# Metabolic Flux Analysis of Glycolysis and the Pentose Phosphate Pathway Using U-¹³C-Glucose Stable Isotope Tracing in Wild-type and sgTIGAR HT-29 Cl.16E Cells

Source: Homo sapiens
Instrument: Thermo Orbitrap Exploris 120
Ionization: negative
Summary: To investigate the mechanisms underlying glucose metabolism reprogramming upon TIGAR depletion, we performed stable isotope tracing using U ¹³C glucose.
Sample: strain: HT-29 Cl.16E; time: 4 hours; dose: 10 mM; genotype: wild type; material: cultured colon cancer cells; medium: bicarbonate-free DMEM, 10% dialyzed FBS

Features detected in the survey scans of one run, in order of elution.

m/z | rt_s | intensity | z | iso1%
412.2187 | 21 | 2.0e5 | - | -
402.1349 | 21 | 1.8e5 | - | -
434.2660 | 21 | 1.9e6 | 1 | 28
570.2601 | 21 | 9.7e5 | 1 | 34
321.2068 | 21 | 8.8e5 | - | -
410.2216 | 21 | 7.1e5 | - | -
507.2881 | 21 | 5.8e5 | - | -
298.1297 | 21 | 3.9e5 | - | -
559.2911 | 21 | 3.4e5 | - | -
158.9391 | 21 | 3.0e5 | - | -
395.2623 | 21 | 2.5e5 | - | -
867.5137 | 21 | 2.2e5 | - | -
269.1394 | 21 | 2.0e5 | - | -
313.0787 | 21 | 1.9e5 | - | -
911.3461 | 22 | 1.9e6 | 1 | 49
250.1449 | 22 | 1.5e6 | 1 | 19
791.4868 | 22 | 1.3e6 | 1 | 43
404.1503 | 22 | 1.2e6 | 1 | 35
116.9286 | 22 | 9.3e5 | - | -
547.3075 | 22 | 8.4e5 | - | -
413.1969 | 22 | 8.1e5 | - | -
381.2471 | 22 | 7.1e5 | - | -
550.2819 | 22 | 6.9e5 | - | -
628.0362 | 22 | 6.7e5 | 1 | 40
412.1922 | 22 | 6.1e5 | - | -
893.3650 | 22 | 5.2e5 | - | -
375.2423 | 22 | 4.8e5 | - | -
429.1947 | 22 | 4.8e5 | - | -
437.2406 | 22 | 4.2e5 | - | -
126.9050 | 22 | 3.9e5 | - | -
678.3859 | 22 | 3.1e5 | 1 | 69
134.0472 | 22 | 3.0e5 | - | -
759.5223 | 22 | 2.6e5 | - | -
361.1870 | 22 | 2.4e5 | - | -
390.2397 | 22 | 1.9e5 | - | -
492.0459 | 22 | 1.3e6 | - | -
311.2955 | 22 | 1.2e6 | 1 | 25
221.1547 | 22 | 1.1e6 | - | -
658.5163 | 22 | 1.1e6 | 1 | 39
309.2799 | 22 | 1.1e6 | - | -
425.0564 | 22 | 9.5e5 | - | -
472.0563 | 22 | 7.3e5 | - | -
891.3679 | 22 | 5.8e5 | - | -
421.2029 | 22 | 5.8e5 | - | -
353.2156 | 22 | 5.7e5 | - | -
307.2642 | 22 | 5.0e5 | - | -
297.2800 | 22 | 4.6e5 | - | -
359.1653 | 22 | 4.5e5 | - | -
385.3077 | 22 | 3.0e5 | - | -
424.1777 | 22 | 3.0e5 | - | -
236.1053 | 22 | 2.9e5 | - | -
641.5728 | 22 | 2.9e5 | - | -
349.2417 | 22 | 2.3e5 | - | -
121.0295 | 22 | 2.2e5 | - | -
373.0452 | 22 | 2.0e5 | - | -
490.9616 | 22 | 1.3e6 | - | -
765.2634 | 22 | 1.2e6 | 1 | 40
865.5022 | 22 | 1.0e6 | 1 | 66
427.0533 | 22 | 8.5e5 | - | -
793.5016 | 22 | 5.1e5 | - | -
225.0252 | 22 | 4.6e5 | - | -
368.2418 | 22 | 4.3e5 | - | -
154.0635 | 22 | 4.1e5 | - | -
85.9996 | 22 | 4.0e5 | - | -
407.1874 | 22 | 3.8e5 | - | -
475.2619 | 22 | 3.8e5 | - | -
121.2702 | 22 | 3.6e5 | - | -
367.3581 | 22 | 3.4e5 | - | -
368.9763 | 22 | 3.3e5 | - | -
295.2955 | 22 | 3.3e5 | - | -
101.0608 | 22 | 3.1e5 | - | -
447.2704 | 22 | 2.8e5 | - | -
771.5173 | 22 | 2.7e5 | - | -
441.0514 | 22 | 2.6e5 | - | -
291.0909 | 22 | 2.4e5 | - | -
85.0295 | 22 | 2.3e5 | - | -
713.3212 | 22 | 1.7e6 | 1 | 45
363.2516 | 22 | 1.4e6 | 1 | 36
613.5410 | 22 | 8.4e5 | 1 | 46
285.0535 | 22 | 5.1e5 | - | -
892.6064 | 22 | 4.8e5 | - | -
753.2969 | 22 | 4.5e5 | - | -
800.3085 | 22 | 3.8e5 | - | -
89.0239 | 22 | 3.1e5 | - | -
773.5326 | 23 | 1.6e6 | - | -
751.2477 | 23 | 1.5e6 | 1 | 52
201.0709 | 23 | 1.1e6 | - | -
866.5919 | 23 | 1.1e6 | - | -
353.2003 | 23 | 9.9e5 | - | -
717.4713 | 23 | 7.3e5 | - | -
395.2439 | 23 | 6.9e5 | - | -
890.5912 | 23 | 6.1e5 | - | -
850.5958 | 23 | 6.0e5 | 1 | 71
381.2316 | 23 | 5.9e5 | - | -
167.1441 | 23 | 5.3e5 | - | -
78.8145 | 23 | 5.0e5 | - | -
719.4863 | 23 | 4.7e5 | - | -
419.2390 | 23 | 4.7e5 | - | -
295.2642 | 23 | 4.3e5 | - | -
836.5447 | 23 | 3.6e5 | - | -
